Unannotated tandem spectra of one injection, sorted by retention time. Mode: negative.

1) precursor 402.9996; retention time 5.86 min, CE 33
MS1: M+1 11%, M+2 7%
  [202.079,100]
  [203.087,53]
  [141.017,47]
  [59.014,41]
  [305.023,9]
  [223.021,8]
  [201.071,6]
  [310.116,3]
  [202.054,2]
  [124.008,2]
  [57.047,2]
  [309.780,2]

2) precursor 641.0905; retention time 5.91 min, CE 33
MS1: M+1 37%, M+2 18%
  [202.079,100]
  [203.086,57]
  [543.057,30]
  [94.997,14]
  [201.070,9]
  [641.090,6]
  [173.026,4]
  [113.042,3]
  [96.993,3]
  [512.774,3]

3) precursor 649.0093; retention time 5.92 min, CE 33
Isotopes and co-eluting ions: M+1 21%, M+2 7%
  [202.079,100]
  [203.087,49]
  [141.017,30]
  [59.014,25]
  [387.026,12]
  [305.023,8]
  [469.028,8]
  [201.071,7]
  [266.985,4]
  [424.510,4]
  [497.364,4]
  [202.103,4]
  [236.268,4]
  [151.096,3]

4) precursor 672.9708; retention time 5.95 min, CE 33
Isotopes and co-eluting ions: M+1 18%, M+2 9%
  [202.079,100]
  [203.087,48]
  [246.982,19]
  [328.983,18]
  [141.017,15]
  [59.014,14]
  [410.987,14]
  [574.990,9]
  [492.986,9]
  [201.071,6]
  [57.051,4]
  [129.972,3]
  [156.919,3]

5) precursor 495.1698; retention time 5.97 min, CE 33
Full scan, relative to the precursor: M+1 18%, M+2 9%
  [202.079,100]
  [61.988,71]
  [203.086,47]
  [201.071,8]
  [59.014,7]
  [202.103,3]
  [208.782,2]
  [135.854,2]
  [221.195,2]

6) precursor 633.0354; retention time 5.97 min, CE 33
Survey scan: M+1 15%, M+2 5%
  [202.079,100]
  [203.087,54]
  [141.017,27]
  [59.014,18]
  [201.071,8]
  [387.025,7]
  [305.023,6]
  [469.029,6]
  [253.070,2]
  [73.060,2]

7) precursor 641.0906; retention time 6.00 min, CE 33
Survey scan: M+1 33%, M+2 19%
  [202.079,100]
  [203.087,47]
  [543.055,22]
  [94.997,11]
  [201.071,8]
  [202.103,4]
  [641.093,4]
  [173.025,3]
  [202.058,3]
  [400.085,2]
  [471.801,2]
  [130.116,2]
  [122.867,2]

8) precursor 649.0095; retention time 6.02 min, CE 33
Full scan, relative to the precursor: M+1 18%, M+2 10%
  [141.017,100]
  [59.014,66]
  [387.025,36]
  [202.079,35]
  [305.023,24]
  [469.029,22]
  [203.086,19]
  [223.020,13]
  [551.034,8]
  [485.002,5]
  [402.998,2]
  [202.103,2]
  [201.072,2]
  [317.134,1]

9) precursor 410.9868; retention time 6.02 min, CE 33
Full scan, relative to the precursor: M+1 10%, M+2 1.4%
  [202.079,100]
  [246.981,60]
  [328.984,56]
  [59.014,55]
  [203.087,54]
  [141.017,27]
  [410.992,7]
  [83.025,4]
  [202.054,4]
  [201.070,4]
  [202.058,2]

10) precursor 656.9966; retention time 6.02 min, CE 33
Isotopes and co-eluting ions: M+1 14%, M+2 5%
  [246.981,100]
  [328.984,86]
  [141.017,79]
  [59.014,75]
  [202.079,58]
  [410.987,57]
  [492.990,50]
  [574.994,47]
  [203.086,35]
  [657.000,9]
  [201.071,5]
  [182.989,3]
  [494.461,2]
  [63.890,2]

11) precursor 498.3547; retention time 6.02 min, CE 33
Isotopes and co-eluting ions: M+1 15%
  [202.079,100]
  [203.086,54]
  [61.988,31]
  [201.071,7]
  [59.014,7]
  [141.018,5]
  [202.103,5]
  [355.999,4]
  [170.008,4]
  [136.180,4]
  [346.676,4]
  [300.765,3]

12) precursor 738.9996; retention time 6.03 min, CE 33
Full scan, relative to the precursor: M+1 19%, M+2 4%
  [328.985,100]
  [141.017,75]
  [246.981,71]
  [59.014,59]
  [574.993,55]
  [202.079,48]
  [656.997,42]
  [410.987,29]
  [203.087,26]
  [492.988,19]
  [738.999,7]
  [164.978,4]
  [182.988,4]
  [270.943,3]

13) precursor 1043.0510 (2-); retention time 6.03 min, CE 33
  [141.017,100]
  [305.023,42]
  [59.014,41]
  [715.039,26]
  [387.025,25]
  [223.020,22]
  [202.079,10]
  [633.035,8]
  [551.032,7]
  [797.041,7]
  [469.029,7]
  [879.044,5]
  [203.086,5]
  [142.021,1]

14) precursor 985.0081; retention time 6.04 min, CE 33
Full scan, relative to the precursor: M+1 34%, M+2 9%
  [328.984,100]
  [141.017,92]
  [410.987,90]
  [246.981,60]
  [202.079,53]
  [59.014,41]
  [203.086,28]
  [739.003,21]
  [821.003,20]
  [656.999,10]
  [492.991,7]
  [182.989,5]
  [902.998,4]
  [164.979,4]

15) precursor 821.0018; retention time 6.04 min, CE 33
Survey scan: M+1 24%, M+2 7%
  [328.985,100]
  [141.017,66]
  [202.079,46]
  [59.014,45]
  [246.981,44]
  [656.996,41]
  [739.000,34]
  [410.987,30]
  [203.087,22]
  [574.995,20]
  [492.991,9]
  [820.999,4]
  [164.979,3]
  [182.989,3]

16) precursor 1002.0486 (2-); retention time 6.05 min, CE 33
  [141.017,100]
  [59.014,45]
  [305.023,32]
  [387.025,23]
  [202.079,22]
  [223.020,17]
  [203.086,12]
  [469.028,12]
  [551.031,9]
  [633.034,7]
  [715.042,5]
  [797.035,3]
  [306.027,2]
  [142.021,2]

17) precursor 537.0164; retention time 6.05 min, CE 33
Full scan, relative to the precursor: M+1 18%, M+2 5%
  [141.017,100]
  [59.014,95]
  [127.001,77]
  [373.010,66]
  [202.079,41]
  [291.007,37]
  [203.086,22]
  [305.023,20]
  [209.005,18]
  [387.025,18]
  [223.020,15]
  [455.015,13]
  [201.071,2]
  [373.072,2]

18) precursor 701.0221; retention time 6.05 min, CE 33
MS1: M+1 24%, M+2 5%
  [141.017,100]
  [59.014,76]
  [127.001,63]
  [202.079,42]
  [373.010,39]
  [537.016,35]
  [455.013,26]
  [387.026,24]
  [203.086,22]
  [223.020,18]
  [209.004,13]
  [469.028,12]
  [291.007,11]
  [619.020,10]

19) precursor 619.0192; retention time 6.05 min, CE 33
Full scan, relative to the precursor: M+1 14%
  [141.017,100]
  [59.014,72]
  [127.001,63]
  [455.013,38]
  [202.079,38]
  [291.007,31]
  [373.010,30]
  [305.023,21]
  [203.086,20]
  [387.025,14]
  [223.020,10]
  [537.012,9]
  [209.005,9]
  [469.027,8]

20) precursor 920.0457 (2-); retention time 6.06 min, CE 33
  [141.017,100]
  [59.014,50]
  [202.079,39]
  [305.023,34]
  [203.086,22]
  [387.026,21]
  [223.020,18]
  [469.028,12]
  [633.038,9]
  [551.030,8]
  [715.034,7]
  [201.071,4]
  [797.039,4]
  [142.021,3]

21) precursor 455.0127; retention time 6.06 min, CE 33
  [141.017,100]
  [127.001,98]
  [59.014,93]
  [202.079,55]
  [291.007,55]
  [203.087,25]
  [373.011,22]
  [305.023,18]
  [209.004,17]
  [223.020,12]
  [201.071,5]
  [387.024,3]
  [202.054,2]
  [65.037,2]

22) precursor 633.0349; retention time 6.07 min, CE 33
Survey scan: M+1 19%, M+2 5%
  [141.017,100]
  [59.014,65]
  [469.029,34]
  [305.023,30]
  [387.026,29]
  [202.079,18]
  [223.020,18]
  [551.031,7]
  [203.087,7]
  [201.070,1]
  [305.069,1]

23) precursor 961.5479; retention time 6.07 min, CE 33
  [141.017,100]
  [59.014,60]
  [633.035,35]
  [202.079,33]
  [305.023,30]
  [223.020,26]
  [203.087,18]
  [715.039,14]
  [551.033,13]
  [387.026,11]
  [469.030,11]
  [797.041,7]
  [634.041,5]
  [142.021,3]

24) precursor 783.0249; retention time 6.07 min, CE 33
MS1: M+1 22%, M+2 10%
  [202.079,100]
  [141.017,56]
  [203.086,44]
  [59.014,36]
  [127.001,27]
  [455.012,18]
  [619.015,15]
  [537.016,12]
  [469.029,12]
  [223.021,10]
  [201.071,8]
  [305.024,8]
  [291.007,7]
  [633.033,6]

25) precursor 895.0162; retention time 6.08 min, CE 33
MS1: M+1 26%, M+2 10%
  [202.079,100]
  [141.017,76]
  [59.014,50]
  [203.087,49]
  [223.020,20]
  [551.032,20]
  [305.023,19]
  [633.036,17]
  [387.026,10]
  [469.029,8]
  [201.071,8]
  [715.033,7]
  [567.011,3]
  [819.973,3]

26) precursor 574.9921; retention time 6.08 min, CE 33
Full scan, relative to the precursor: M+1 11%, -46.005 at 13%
  [246.981,100]
  [410.987,89]
  [202.079,71]
  [59.014,62]
  [328.984,50]
  [141.017,44]
  [203.087,33]
  [492.990,23]
  [201.072,5]
  [182.990,4]
  [410.918,3]
  [164.979,3]
  [178.971,2]
  [246.958,2]

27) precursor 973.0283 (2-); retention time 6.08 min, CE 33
  [202.079,100]
  [203.086,56]
  [141.017,37]
  [59.014,19]
  [246.980,16]
  [305.025,10]
  [410.988,7]
  [201.071,7]
  [492.993,6]
  [223.019,5]
  [328.982,5]
  [657.003,5]
  [387.026,5]
  [607.530,4]

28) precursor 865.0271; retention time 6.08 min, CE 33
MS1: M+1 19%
  [202.079,100]
  [203.086,59]
  [141.017,31]
  [59.014,23]
  [127.001,12]
  [537.019,12]
  [201.071,10]
  [701.019,9]
  [619.024,7]
  [223.020,6]
  [551.030,6]
  [291.007,6]
  [305.024,6]
  [209.005,4]

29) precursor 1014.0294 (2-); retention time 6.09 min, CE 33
  [202.079,100]
  [203.087,46]
  [141.017,17]
  [59.014,11]
  [246.981,9]
  [201.070,6]
  [305.023,4]
  [306.017,4]
  [223.020,3]
  [62.663,3]
  [855.631,3]
  [50.830,3]
  [328.987,3]
  [350.069,3]

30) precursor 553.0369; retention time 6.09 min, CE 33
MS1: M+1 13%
  [61.988,100]
  [202.079,88]
  [143.992,81]
  [203.087,48]
  [225.994,27]
  [389.998,23]
  [307.997,16]
  [59.014,15]
  [141.017,11]
  [472.009,5]
  [201.070,4]
  [142.021,4]
  [221.094,3]
  [143.022,3]

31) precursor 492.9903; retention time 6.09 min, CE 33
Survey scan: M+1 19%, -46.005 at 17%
  [202.079,100]
  [246.981,71]
  [410.987,56]
  [203.087,52]
  [59.014,44]
  [328.984,35]
  [141.017,25]
  [201.071,5]
  [239.755,4]
  [260.759,3]

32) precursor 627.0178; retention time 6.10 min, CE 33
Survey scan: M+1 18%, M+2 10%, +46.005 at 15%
  [202.079,100]
  [217.003,67]
  [203.087,45]
  [463.013,27]
  [59.014,20]
  [299.007,17]
  [381.007,16]
  [174.992,14]
  [201.071,4]
  [61.988,4]
  [217.028,4]
  [545.017,4]
  [161.172,4]
  [607.561,3]

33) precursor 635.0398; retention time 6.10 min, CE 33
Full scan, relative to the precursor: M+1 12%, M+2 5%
  [202.079,100]
  [143.991,84]
  [61.988,84]
  [203.086,59]
  [390.000,25]
  [307.996,24]
  [472.002,23]
  [59.014,16]
  [141.017,14]
  [225.996,8]
  [201.069,5]
  [142.020,3]
  [276.167,3]
  [554.019,3]

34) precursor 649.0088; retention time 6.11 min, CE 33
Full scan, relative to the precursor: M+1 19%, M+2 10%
  [141.017,100]
  [59.014,68]
  [202.079,51]
  [387.026,36]
  [305.023,24]
  [203.087,21]
  [469.029,19]
  [223.021,13]
  [551.031,8]
  [485.006,5]
  [201.071,3]
  [403.001,2]
  [202.103,2]
  [286.841,1]

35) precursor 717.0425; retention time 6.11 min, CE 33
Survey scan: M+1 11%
  [202.079,100]
  [61.988,64]
  [143.992,57]
  [203.087,51]
  [389.999,23]
  [554.006,20]
  [141.017,16]
  [59.014,15]
  [472.005,12]
  [225.996,7]
  [307.999,6]
  [636.010,4]
  [143.021,3]
  [506.513,3]

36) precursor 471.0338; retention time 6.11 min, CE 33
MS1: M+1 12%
  [61.988,100]
  [143.992,85]
  [202.079,61]
  [203.087,37]
  [307.997,15]
  [225.994,13]
  [389.999,9]
  [59.014,8]
  [201.071,6]
  [141.017,5]
  [202.103,3]
  [286.957,2]
  [202.054,2]
  [71.917,2]

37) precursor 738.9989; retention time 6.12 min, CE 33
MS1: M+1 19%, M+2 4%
  [202.079,100]
  [328.984,84]
  [141.017,60]
  [246.981,52]
  [59.014,51]
  [203.086,46]
  [574.992,40]
  [656.997,39]
  [410.987,28]
  [492.990,20]
  [738.998,6]
  [329.033,6]
  [201.071,5]
  [182.989,4]

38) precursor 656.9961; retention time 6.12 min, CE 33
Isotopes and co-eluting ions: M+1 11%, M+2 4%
  [202.079,100]
  [246.981,83]
  [328.984,69]
  [59.014,58]
  [203.087,58]
  [410.987,54]
  [141.017,52]
  [492.990,44]
  [574.993,38]
  [201.072,8]
  [246.949,5]
  [656.993,4]
  [61.988,4]
  [182.988,4]

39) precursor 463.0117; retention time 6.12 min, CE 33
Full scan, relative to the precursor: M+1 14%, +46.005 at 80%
  [202.079,100]
  [217.003,81]
  [203.086,52]
  [59.014,36]
  [299.005,32]
  [174.992,17]
  [381.007,17]
  [201.071,9]
  [329.257,3]
  [73.008,3]

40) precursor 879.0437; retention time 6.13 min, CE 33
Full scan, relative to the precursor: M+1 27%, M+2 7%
  [202.079,100]
  [203.086,52]
  [141.017,40]
  [59.014,23]
  [551.030,12]
  [223.021,10]
  [633.035,9]
  [305.023,8]
  [715.054,6]
  [61.988,6]
  [116.973,4]
  [304.940,4]
  [201.070,4]
  [222.935,3]

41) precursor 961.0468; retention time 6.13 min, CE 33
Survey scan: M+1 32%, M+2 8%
  [202.079,100]
  [203.086,48]
  [141.018,16]
  [59.014,9]
  [201.071,6]
  [305.022,4]
  [223.019,3]
  [202.054,3]
  [791.299,3]

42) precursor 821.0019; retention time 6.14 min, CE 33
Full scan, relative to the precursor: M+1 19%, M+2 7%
  [202.079,100]
  [203.086,51]
  [328.985,35]
  [141.017,26]
  [59.014,17]
  [656.997,16]
  [246.981,15]
  [739.002,14]
  [410.986,8]
  [201.071,6]
  [492.998,5]
  [574.994,5]
  [61.988,4]
  [164.978,3]

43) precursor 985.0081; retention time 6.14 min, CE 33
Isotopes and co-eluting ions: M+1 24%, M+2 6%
  [202.079,100]
  [203.086,54]
  [328.985,10]
  [246.983,10]
  [141.017,10]
  [410.987,8]
  [201.071,8]
  [59.014,6]
  [61.988,4]
  [820.998,4]
  [448.955,3]
  [462.751,3]
  [63.060,3]
  [80.002,3]

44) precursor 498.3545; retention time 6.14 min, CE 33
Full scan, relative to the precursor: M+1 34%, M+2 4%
  [61.988,100]
  [202.079,62]
  [203.087,31]
  [201.071,6]
  [444.166,2]
  [202.055,2]
  [63.066,2]

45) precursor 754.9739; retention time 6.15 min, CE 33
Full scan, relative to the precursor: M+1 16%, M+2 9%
  [202.079,100]
  [203.087,58]
  [328.984,28]
  [141.017,19]
  [246.982,17]
  [59.014,14]
  [201.070,8]
  [574.996,7]
  [656.998,6]
  [672.961,5]
  [492.993,4]
  [348.036,3]
  [53.029,3]
  [418.124,3]

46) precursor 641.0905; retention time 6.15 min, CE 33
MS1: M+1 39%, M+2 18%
  [202.079,100]
  [203.087,56]
  [543.056,29]
  [94.997,14]
  [641.096,6]
  [201.071,5]
  [450.150,4]
  [61.988,3]
  [93.001,3]
  [546.807,3]
  [548.160,3]
  [96.993,3]
  [506.260,3]

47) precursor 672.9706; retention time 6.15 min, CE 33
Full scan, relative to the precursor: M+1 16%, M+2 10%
  [202.079,100]
  [203.087,59]
  [246.981,30]
  [59.014,24]
  [328.986,24]
  [141.017,23]
  [410.986,16]
  [492.989,10]
  [574.995,9]
  [201.071,9]
  [614.842,4]
  [202.103,4]
  [150.858,3]
  [208.846,3]

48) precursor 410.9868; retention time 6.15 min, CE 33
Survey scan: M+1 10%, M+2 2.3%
  [202.079,100]
  [203.086,56]
  [328.983,26]
  [246.982,24]
  [59.014,22]
  [141.017,12]
  [201.072,7]
  [202.103,4]
  [140.815,3]

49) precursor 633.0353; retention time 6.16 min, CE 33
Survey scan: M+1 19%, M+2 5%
  [202.079,100]
  [141.017,87]
  [59.014,59]
  [203.087,49]
  [469.028,32]
  [305.023,27]
  [387.024,26]
  [223.021,12]
  [201.070,8]
  [551.033,5]
  [304.940,4]
  [222.939,3]
  [116.972,3]
  [102.108,2]

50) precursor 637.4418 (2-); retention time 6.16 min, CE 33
  [637.441,100]
  [202.079,49]
  [203.086,26]
  [83.050,8]
  [243.171,5]
  [70.828,4]
  [201.070,3]
  [81.034,2]
  [199.182,2]
  [70.883,2]
  [61.988,2]
  [50.796,1]
  [310.175,1]
  [100.077,1]

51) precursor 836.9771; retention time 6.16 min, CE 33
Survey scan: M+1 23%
  [202.079,100]
  [203.086,43]
  [328.985,16]
  [141.017,15]
  [59.014,8]
  [201.072,5]
  [246.982,5]
  [410.985,5]
  [61.988,5]
  [754.972,4]
  [739.008,3]

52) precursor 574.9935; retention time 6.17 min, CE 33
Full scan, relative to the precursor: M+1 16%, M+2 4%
  [202.079,100]
  [203.086,46]
  [246.981,28]
  [410.986,25]
  [59.014,19]
  [141.018,15]
  [328.988,12]
  [201.071,8]
  [492.992,6]
  [202.055,4]
  [202.104,3]
  [73.006,3]
  [202.157,3]
  [291.159,3]

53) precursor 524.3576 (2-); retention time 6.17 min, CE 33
  [524.358,100]
  [202.079,30]
  [203.086,16]
  [83.050,10]
  [58.263,5]
  [81.035,3]
  [243.172,3]
  [201.073,2]
  [502.358,2]
  [199.182,1]
  [58.318,1]
  [100.076,1]
  [225.160,1]
  [353.209,1]

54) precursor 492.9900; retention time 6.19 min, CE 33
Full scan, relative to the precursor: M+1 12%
  [202.079,100]
  [203.086,54]
  [246.981,26]
  [410.988,20]
  [328.985,13]
  [59.014,13]
  [141.017,11]
  [278.196,4]
  [137.862,3]

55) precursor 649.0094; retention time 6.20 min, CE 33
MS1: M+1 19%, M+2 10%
  [202.079,100]
  [203.087,47]
  [141.017,26]
  [59.014,19]
  [387.029,10]
  [201.071,9]
  [305.024,9]
  [469.025,5]
  [116.973,5]
  [223.021,5]
  [61.989,3]
  [386.946,3]
  [296.731,3]

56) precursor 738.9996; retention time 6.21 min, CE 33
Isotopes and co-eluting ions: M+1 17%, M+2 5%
  [202.079,100]
  [203.087,51]
  [328.984,20]
  [141.016,14]
  [246.982,12]
  [656.998,10]
  [574.996,9]
  [59.014,9]
  [201.072,7]
  [410.990,7]
  [492.991,6]
  [270.036,3]
  [730.587,3]
  [251.870,3]

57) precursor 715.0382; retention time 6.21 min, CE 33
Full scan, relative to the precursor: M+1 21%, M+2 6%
  [202.079,100]
  [203.087,64]
  [141.017,31]
  [59.014,20]
  [551.032,7]
  [201.071,7]
  [387.025,4]
  [202.054,4]
  [223.020,3]
  [391.471,3]
  [202.059,2]

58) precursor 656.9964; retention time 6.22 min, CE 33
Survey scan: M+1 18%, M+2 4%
  [202.079,100]
  [203.086,44]
  [328.985,18]
  [246.981,17]
  [141.017,15]
  [410.991,13]
  [59.014,11]
  [574.995,11]
  [492.991,10]
  [201.073,6]
  [355.823,4]
  [292.893,3]
  [610.868,3]

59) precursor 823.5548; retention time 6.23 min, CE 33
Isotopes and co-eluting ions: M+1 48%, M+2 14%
  [202.079,100]
  [203.087,57]
  [823.554,28]
  [83.050,7]
  [201.071,6]
  [202.103,5]
  [61.989,4]
  [59.014,4]
  [81.035,3]
  [520.554,3]
  [449.263,3]
  [378.004,3]
  [57.086,3]

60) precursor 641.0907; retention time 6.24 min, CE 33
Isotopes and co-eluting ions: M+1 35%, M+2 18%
  [202.079,100]
  [203.087,51]
  [543.055,27]
  [94.997,15]
  [201.071,9]
  [641.093,6]
  [105.018,5]
  [173.025,4]
  [202.103,3]
  [96.993,3]
  [320.339,3]
  [545.138,2]
  [89.920,2]
  [443.930,2]

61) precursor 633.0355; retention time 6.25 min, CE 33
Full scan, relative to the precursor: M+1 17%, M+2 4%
  [202.079,100]
  [203.087,50]
  [141.017,29]
  [59.014,20]
  [387.026,10]
  [305.024,8]
  [201.072,5]
  [469.030,4]
  [202.042,3]
  [304.942,3]
  [398.107,3]
  [116.973,2]
  [502.871,2]
  [84.121,2]

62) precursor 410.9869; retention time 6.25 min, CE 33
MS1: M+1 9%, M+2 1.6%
  [202.079,100]
  [203.087,55]
  [246.981,16]
  [59.014,14]
  [328.985,13]
  [201.071,6]
  [141.017,6]
  [83.050,4]
  [83.936,3]
  [56.008,3]
  [196.240,2]
  [202.058,2]

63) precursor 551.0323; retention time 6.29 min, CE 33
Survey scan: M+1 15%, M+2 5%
  [202.079,100]
  [203.087,46]
  [141.017,25]
  [59.014,19]
  [387.030,11]
  [305.024,9]
  [201.071,7]
  [223.021,5]
  [469.029,3]
  [111.944,3]
  [222.936,3]
  [202.058,2]
  [388.826,2]
  [337.087,2]

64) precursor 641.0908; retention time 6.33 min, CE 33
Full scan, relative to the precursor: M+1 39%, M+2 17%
  [202.079,100]
  [203.087,56]
  [543.059,29]
  [94.997,15]
  [641.094,6]
  [201.071,5]
  [133.013,4]
  [105.018,3]
  [155.013,3]
  [577.817,3]
  [175.187,3]
  [50.074,3]
  [127.131,2]

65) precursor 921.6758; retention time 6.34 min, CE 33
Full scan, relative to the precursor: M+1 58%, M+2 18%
  [202.079,100]
  [203.087,57]
  [921.680,11]
  [83.050,7]
  [201.073,5]
  [202.057,3]
  [353.214,3]
  [355.823,3]
  [95.895,3]
  [346.767,3]
  [51.943,2]

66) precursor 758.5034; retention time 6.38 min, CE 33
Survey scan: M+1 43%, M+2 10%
  [202.079,100]
  [695.507,56]
  [203.087,48]
  [61.988,23]
  [201.073,5]
  [83.050,4]
  [202.054,4]
  [491.511,4]
  [54.969,3]
  [202.058,2]

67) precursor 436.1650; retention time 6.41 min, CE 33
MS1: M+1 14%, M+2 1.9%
  [88.040,100]
  [283.114,77]
  [130.062,50]
  [202.079,32]
  [436.165,18]
  [203.087,16]
  [241.092,15]
  [112.052,4]
  [265.103,4]
  [199.070,3]
  [152.045,2]
  [201.072,2]
  [223.082,2]
  [283.072,1]

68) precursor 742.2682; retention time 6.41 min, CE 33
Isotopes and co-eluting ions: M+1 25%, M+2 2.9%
  [202.079,100]
  [203.086,43]
  [88.040,28]
  [283.114,19]
  [436.168,17]
  [201.071,9]
  [130.063,8]
  [241.091,6]
  [742.274,5]
  [236.236,4]
  [522.771,3]
  [202.054,3]
  [592.852,3]
  [75.938,3]

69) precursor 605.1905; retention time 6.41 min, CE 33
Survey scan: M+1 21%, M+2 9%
  [202.079,100]
  [203.087,51]
  [88.040,46]
  [283.114,40]
  [130.063,18]
  [201.070,10]
  [241.091,8]
  [605.193,4]
  [60.038,3]

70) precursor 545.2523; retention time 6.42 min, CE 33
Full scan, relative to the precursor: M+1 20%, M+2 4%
  [202.079,100]
  [283.113,52]
  [203.087,42]
  [88.040,31]
  [130.061,15]
  [201.072,11]
  [241.091,5]
  [226.225,4]
  [478.990,3]
  [484.490,3]
  [541.956,3]
  [162.909,3]
  [208.083,3]

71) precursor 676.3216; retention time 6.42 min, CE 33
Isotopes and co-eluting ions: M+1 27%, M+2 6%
  [202.079,100]
  [283.114,59]
  [203.086,46]
  [88.040,26]
  [130.063,8]
  [414.184,7]
  [201.073,6]
  [241.091,4]
  [202.103,3]
  [311.946,3]
  [607.495,3]
  [630.924,3]
  [130.095,3]
  [93.057,3]

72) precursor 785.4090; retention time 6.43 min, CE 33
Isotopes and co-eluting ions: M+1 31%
  [202.079,100]
  [203.087,55]
  [201.070,10]
  [88.040,7]
  [130.062,5]
  [202.054,5]
  [490.423,4]
  [101.087,4]
  [171.187,3]
  [392.207,3]

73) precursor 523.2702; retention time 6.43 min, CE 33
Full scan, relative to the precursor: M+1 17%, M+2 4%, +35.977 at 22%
  [202.079,100]
  [203.086,49]
  [201.071,8]
  [88.041,5]
  [130.062,5]
  [426.429,3]
  [157.830,3]
  [197.240,3]
  [85.107,3]
  [398.760,3]
  [55.933,3]
  [187.948,3]
  [55.908,3]

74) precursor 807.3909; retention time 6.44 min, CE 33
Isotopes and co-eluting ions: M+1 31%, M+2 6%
  [202.079,100]
  [203.087,56]
  [283.114,8]
  [201.071,5]
  [88.041,4]
  [193.239,4]

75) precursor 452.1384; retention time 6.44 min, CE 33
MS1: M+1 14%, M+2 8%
  [202.079,100]
  [88.040,67]
  [283.113,66]
  [203.087,53]
  [130.062,32]
  [241.092,10]
  [201.071,6]
  [112.052,6]
  [452.139,4]

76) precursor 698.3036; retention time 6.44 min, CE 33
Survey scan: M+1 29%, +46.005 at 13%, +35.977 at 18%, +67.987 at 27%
  [202.079,100]
  [203.087,54]
  [88.040,10]
  [201.072,7]
  [130.063,4]
  [556.680,4]
  [70.064,4]
  [543.429,3]
  [202.058,2]

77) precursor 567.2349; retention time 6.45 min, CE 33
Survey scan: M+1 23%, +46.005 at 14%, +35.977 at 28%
  [202.079,100]
  [203.087,55]
  [201.071,9]
  [61.988,8]
  [245.044,6]
  [202.103,4]
  [197.807,3]
  [202.058,3]

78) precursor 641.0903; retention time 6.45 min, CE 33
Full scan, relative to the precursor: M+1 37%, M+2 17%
  [202.079,100]
  [203.086,49]
  [543.057,37]
  [94.997,16]
  [201.071,8]
  [641.098,7]
  [96.992,4]
  [61.988,4]
  [105.018,4]
  [173.026,4]
  [60.035,4]
  [74.991,3]
  [181.844,3]
  [68.996,3]

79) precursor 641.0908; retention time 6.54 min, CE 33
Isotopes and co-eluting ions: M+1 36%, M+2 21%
  [202.079,100]
  [203.086,52]
  [543.056,25]
  [94.997,14]
  [201.072,7]
  [641.087,6]
  [173.026,6]
  [202.054,4]
  [96.993,3]
  [202.103,3]
  [93.002,3]
  [105.018,3]
  [67.924,3]
  [629.213,2]

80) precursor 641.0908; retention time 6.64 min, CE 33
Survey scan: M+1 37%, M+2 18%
  [202.079,100]
  [203.086,53]
  [543.055,35]
  [94.997,20]
  [641.089,8]
  [173.025,6]
  [201.072,5]
  [96.993,5]
  [561.070,4]
  [105.018,4]
  [133.013,3]
  [93.001,3]
  [286.753,2]

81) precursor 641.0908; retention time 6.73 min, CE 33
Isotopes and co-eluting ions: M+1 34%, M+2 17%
  [202.079,100]
  [203.086,58]
  [543.057,33]
  [94.997,13]
  [201.072,7]
  [96.993,6]
  [105.018,5]
  [173.026,4]
  [641.091,4]
  [411.793,3]
  [72.970,3]
  [603.482,3]

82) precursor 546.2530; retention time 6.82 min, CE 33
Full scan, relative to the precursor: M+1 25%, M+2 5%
  [546.253,100]
  [202.079,86]
  [203.087,45]
  [516.243,8]
  [130.062,7]
  [486.230,7]
  [127.051,7]
  [201.070,7]
  [113.036,4]
  [74.025,4]
  [469.202,4]
  [452.178,3]
  [169.099,3]
  [187.085,3]

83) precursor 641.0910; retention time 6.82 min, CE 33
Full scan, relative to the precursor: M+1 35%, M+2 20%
  [202.079,100]
  [203.087,56]
  [543.055,25]
  [94.997,15]
  [201.071,9]
  [641.090,5]
  [105.018,4]
  [96.993,3]
  [173.024,3]
  [202.103,3]
  [625.050,3]
  [626.948,3]
  [234.232,3]

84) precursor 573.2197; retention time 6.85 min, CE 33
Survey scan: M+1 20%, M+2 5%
  [242.080,100]
  [316.117,77]
  [59.014,32]
  [78.959,31]
  [202.079,20]
  [168.043,18]
  [203.086,10]
  [152.996,7]
  [201.070,2]
  [171.006,2]
  [573.217,1]

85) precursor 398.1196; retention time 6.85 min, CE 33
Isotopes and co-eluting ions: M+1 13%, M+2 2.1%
  [141.017,100]
  [59.014,96]
  [202.079,48]
  [203.086,26]
  [242.080,5]
  [201.071,4]
  [150.043,2]
  [78.959,2]
  [141.038,2]
  [61.989,2]
  [398.122,2]
  [203.895,2]
  [324.079,2]
  [265.057,1]

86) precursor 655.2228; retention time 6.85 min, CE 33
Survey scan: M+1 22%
  [141.017,100]
  [202.079,92]
  [59.014,79]
  [203.086,43]
  [398.120,43]
  [242.080,18]
  [316.117,7]
  [201.073,5]
  [78.959,4]
  [168.043,3]
  [393.722,2]
  [61.988,2]

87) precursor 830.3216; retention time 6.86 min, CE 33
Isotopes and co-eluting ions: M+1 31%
  [242.080,100]
  [316.117,64]
  [78.959,27]
  [59.014,24]
  [202.079,21]
  [168.043,20]
  [203.086,12]
  [573.220,9]
  [152.996,7]
  [830.323,4]
  [171.006,2]
  [201.071,2]

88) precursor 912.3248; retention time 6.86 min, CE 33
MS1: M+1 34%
  [202.079,100]
  [141.017,83]
  [59.014,70]
  [398.119,50]
  [203.087,50]
  [242.081,18]
  [78.959,9]
  [201.071,8]
  [316.117,8]
  [655.218,7]
  [168.043,4]
  [230.040,4]
  [607.521,4]
  [834.664,3]

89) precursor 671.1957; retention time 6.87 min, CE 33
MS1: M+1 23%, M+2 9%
  [202.079,100]
  [203.087,54]
  [242.079,12]
  [201.071,8]
  [316.118,8]
  [59.014,6]
  [414.099,4]
  [156.991,4]
  [629.442,3]
  [147.943,3]
  [423.474,3]

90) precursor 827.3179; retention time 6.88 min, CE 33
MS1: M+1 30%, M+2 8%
  [202.079,100]
  [203.086,49]
  [313.113,21]
  [145.062,19]
  [201.071,11]
  [127.052,5]
  [202.103,4]
  [607.567,3]
  [132.897,3]
  [80.003,3]

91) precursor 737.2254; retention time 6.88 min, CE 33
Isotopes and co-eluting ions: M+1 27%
  [202.079,100]
  [203.087,63]
  [141.017,14]
  [59.014,9]
  [201.072,8]
  [61.988,6]
  [647.574,5]
  [152.996,3]
  [266.845,3]
  [59.956,3]

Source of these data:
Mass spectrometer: Thermo Orbitrap Exploris 120
Study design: Tests whether loss of TIGAR in intestinal epithelium changes glycolysis and pentose phosphate pathway metabolites in mouse colon. Colon tissue from floxed control and epithelium-specific TIGAR knockout mice was compared with and without DSS-induced colitis, 3 mice per group.
Preparation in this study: 25 mg colon homogenized in cold 80% methanol, dried, reconstituted; HILIC (BEH Amide) LC on Orbitrap Exploris 120, negative ESI, m/z 70-1050; pooled QC injected every 10 runs.
Run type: pooled QC
This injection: material: Colon; chromatography: HILIC; ACQUITY UPLC BEH Amide (150 x 2.1 mm, 1.7 μm)
Data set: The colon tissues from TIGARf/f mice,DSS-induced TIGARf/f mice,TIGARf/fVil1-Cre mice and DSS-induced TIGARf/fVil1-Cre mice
